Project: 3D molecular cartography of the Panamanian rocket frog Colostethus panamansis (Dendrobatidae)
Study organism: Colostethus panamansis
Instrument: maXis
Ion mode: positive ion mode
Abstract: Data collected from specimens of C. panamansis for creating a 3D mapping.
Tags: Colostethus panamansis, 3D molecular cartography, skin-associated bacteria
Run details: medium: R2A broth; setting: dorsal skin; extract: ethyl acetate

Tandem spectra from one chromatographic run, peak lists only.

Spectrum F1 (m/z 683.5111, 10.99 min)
{"moz": [334.2310,352.2424,353.2460,354.2574,366.2613],
 "I": [6,100,18,15,6]}

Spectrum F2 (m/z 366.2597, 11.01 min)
{"moz": [142.0610,247.1924,265.2014,275.2373,276.2369,304.2516,348.2458,349.2448,364.2671,366.2597],
 "I": [41,21,25,34,8,57,14,8,7,100]}

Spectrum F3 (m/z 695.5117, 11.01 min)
{"moz": [304.2534,334.2292,348.2485,350.2633,352.2419,353.2450,366.2593,367.2624,368.2683,551.5536],
 "I": [8,3,4,12,43,7,100,18,5,3]}

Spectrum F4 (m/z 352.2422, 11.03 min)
{"moz": [128.0430,247.1897,261.2197,265.2033,279.2206,290.2327,334.2302,335.2310,350.2647,352.2430],
 "I": [9,15,6,19,9,10,26,6,38,100]}

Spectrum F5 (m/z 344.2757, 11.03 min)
{"moz": [102.0614,109.1081,120.0766,121.0810,121.1117,179.1958,225.2001,243.2166,280.2547,326.2663],
 "I": [31,10,100,15,26,13,10,16,49,42]}

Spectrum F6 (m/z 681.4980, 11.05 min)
{"moz": [247.1899,265.1998,334.2280,335.2356,350.2639,351.2645,352.2425,353.2454,354.2536,366.2608],
 "I": [3,2,9,2,19,4,100,18,6,7]}

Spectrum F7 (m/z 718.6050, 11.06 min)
{"moz": [123.1260,308.3180,342.2934,344.2109,374.2278,388.2401,575.5577,577.5739,578.5774,579.5857],
 "I": [6,5,6,5,14,7,5,100,47,11]}

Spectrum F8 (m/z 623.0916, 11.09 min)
{"moz": [331.9840,394.0072,414.0154,416.0115,456.0280,476.0371,478.0348,540.0568,558.0693,623.0911],
 "I": [9,19,11,12,19,16,34,71,26,100]}

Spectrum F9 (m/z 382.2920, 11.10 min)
{"moz": [123.1027,142.0625,247.2433,275.2383,276.2433,293.2498,320.2822,336.2620,364.2797,382.2916],
 "I": [10,11,15,100,10,13,9,9,41,54]}

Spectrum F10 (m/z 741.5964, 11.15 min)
{"moz": [142.0597,318.2661,362.2675,364.2806,380.2764,381.2787,382.2909,383.2949,384.2993,603.5930],
 "I": [3,5,2,6,100,30,74,17,3,5]}

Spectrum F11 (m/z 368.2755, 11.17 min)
{"moz": [107.0638,128.0477,151.1277,235.1643,249.2100,279.2304,306.2816,348.2535,350.2662,366.2698],
 "I": [10,19,9,11,9,12,10,39,32,100]}

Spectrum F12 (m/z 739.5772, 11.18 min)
{"moz": [142.0634,318.2800,362.2743,380.2867,381.2896,382.3011,383.3095],
 "I": [3,5,3,100,18,33,6]}

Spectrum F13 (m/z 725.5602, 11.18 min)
{"moz": [318.2769,348.2571,362.2729,366.2695,367.2719,368.2829,380.2863,381.2905,382.3034,383.3047],
 "I": [5,5,5,92,16,24,100,23,48,10]}

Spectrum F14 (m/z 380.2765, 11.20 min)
{"moz": [106.0670,142.0690,275.2546,279.2328,291.2100,318.2884,319.2889,320.2978,362.2856,364.3003],
 "I": [19,64,84,41,18,100,13,18,42,33]}

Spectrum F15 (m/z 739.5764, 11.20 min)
{"moz": [318.2863,362.2881,366.2799,380.2959,381.3015,382.2527,382.3142,383.3161,392.2998,393.3048],
 "I": [6,4,6,100,23,3,42,7,7,4]}

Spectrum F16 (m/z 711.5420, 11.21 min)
{"moz": [128.0514,348.2671,350.2827,352.2651,366.2794,367.2837,368.2940,369.2985,380.2964,382.3114],
 "I": [3,7,3,3,100,20,30,5,3,4]}

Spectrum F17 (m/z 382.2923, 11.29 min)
{"moz": [142.0672,279.2362,281.2514,291.2111,318.2875,319.2858,320.2985,337.2802,364.2999,380.2964],
 "I": [72,34,27,32,35,19,23,20,26,100]}

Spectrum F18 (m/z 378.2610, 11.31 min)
{"moz": [110.0367,273.2231,275.2524,279.2086,316.2745,318.2863,336.2693,344.2824,360.2705,362.2860],
 "I": [29,46,28,36,47,100,51,28,61,97]}

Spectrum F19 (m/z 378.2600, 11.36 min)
{"moz": [128.0482,234.1436,273.2243,291.2145,291.2350,301.2631,316.2720,318.2855,360.2642,362.2887],
 "I": [53,36,44,41,39,34,50,30,100,51]}

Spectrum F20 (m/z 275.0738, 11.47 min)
{"moz": [116.0653,121.0675,125.1173,132.0536,144.0647,145.0697,149.0272,161.1510,189.1422,232.1818],
 "I": [5,4,4,5,100,16,4,4,4,5]}

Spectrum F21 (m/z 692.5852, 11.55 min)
{"moz": [95.0955,239.2724,282.3187,313.3196,314.3182,549.5684,550.5696,551.5860,552.5840,553.6050],
 "I": [5,14,5,5,5,41,11,100,25,9]}

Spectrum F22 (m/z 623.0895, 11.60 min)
{"moz": [332.0022,394.0290,414.0374,416.0366,456.0536,476.0665,478.0595,540.0867,541.0878,558.0975],
 "I": [11,23,23,16,20,29,45,100,17,33]}

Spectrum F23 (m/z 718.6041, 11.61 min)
{"moz": [109.1174,239.2730,265.2934,308.3421,339.3422,575.5866,576.5889,577.6053,578.6078,579.6087],
 "I": [5,5,9,5,4,18,6,100,44,9]}

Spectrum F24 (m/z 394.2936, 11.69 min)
{"moz": [142.0688,261.2654,289.2725,293.2561,332.3011,333.3027,334.3227,349.2591,376.3102,392.3814],
 "I": [99,44,100,53,68,45,43,31,72,26]}

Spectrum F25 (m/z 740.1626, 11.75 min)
{"moz": [164.0312,185.1013,380.3002,381.3037,382.3153,577.6012,599.5820,600.5839,603.6235,697.5854],
 "I": [51,21,100,30,34,53,39,20,31,18]}

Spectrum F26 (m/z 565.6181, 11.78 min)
{"moz": [281.3342,282.3227,283.3252,299.3466,309.3736,310.3563,311.3633,327.3918,328.3959,562.5034],
 "I": [28,89,20,26,17,100,18,11,8,8]}

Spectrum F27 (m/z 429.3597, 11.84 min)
{"moz": [120.1000,137.0892,205.2191,222.1985,289.2960,298.2137,319.3495,387.2171,387.2540,427.3141],
 "I": [41,100,53,41,45,44,93,48,83,60]}

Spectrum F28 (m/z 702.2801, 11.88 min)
{"moz": [167.0797,223.0974,225.0767,285.0553,299.1082,355.1230,356.1215,359.0829,371.1559,429.1573],
 "I": [20,26,22,35,43,100,31,36,21,31]}

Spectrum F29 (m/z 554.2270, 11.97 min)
{"moz": [167.0835,223.0974,225.0771,281.0931,285.0514,299.1041,303.0661,355.1229,356.1256,371.1527],
 "I": [16,56,71,21,49,100,14,86,45,14]}

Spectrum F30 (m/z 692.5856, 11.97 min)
{"moz": [109.1166,239.2711,282.3153,313.3210,373.4077,549.5704,550.5706,551.5818,552.5874,553.5898],
 "I": [16,14,10,11,7,79,30,100,27,13]}
